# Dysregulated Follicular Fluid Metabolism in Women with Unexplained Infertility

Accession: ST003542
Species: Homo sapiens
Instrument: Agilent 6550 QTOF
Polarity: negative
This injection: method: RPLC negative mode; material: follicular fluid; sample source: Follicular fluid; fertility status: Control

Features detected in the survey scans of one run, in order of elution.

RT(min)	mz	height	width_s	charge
17.72	314.8676	6.3e2	7	-
17.72	166.9891	5.7e2	13	-
17.72	286.8692	5.7e2	11	-
17.72	204.8169	4.4e2	22	-
17.72	208.8413	3.5e2	5	-
17.72	171.8267	3.2e2	14	-
17.74	152.8765	8.1e2	38	-
17.74	228.8427	5.7e2	10	-
17.74	310.9079	5.4e2	7	-
17.74	256.2294	5.0e2	28	-
17.74	229.8689	4.8e2	29	-
17.74	230.8416	4.3e2	12	-
17.74	206.9677	3.9e2	10	-
17.78	270.7933	5.7e2	26	-
17.78	181.8920	5.1e2	20	-
17.78	261.8071	3.6e2	8	-
17.78	281.8478	2.9e2	14	-
17.80	176.9077	1.2e3	30	-
17.80	112.9008	6.0e2	13	-
17.80	279.2255	4.0e2	16	-
17.83	220.9779	5.9e2	57	-
17.85	258.8135	7.4e2	26	-
17.85	312.8737	6.0e2	13	-
17.85	202.9913	4.1e2	9	-
17.85	328.8632	2.8e2	9	-
17.87	152.8786	9.5e2	77	-
17.87	162.9936	6.3e2	16	-
17.87	271.9045	4.1e2	16	-
17.87	226.9879	3.5e2	16	-
17.88	216.9133	9.1e2	23	-
17.88	168.8292	6.5e2	43	-
17.88	196.9808	5.4e2	8	-
17.90	332.9096	7.1e2	82	-
17.92	141.8642	1.0e3	11	-
17.92	121.0252	4.9e2	23	-
17.92	126.8949	4.5e2	9	-
17.92	292.8978	3.0e2	12	-
17.92	186.9872	2.6e2	6	-
17.93	134.9129	8.1e2	81	-
17.93	261.8065	5.3e2	12	-
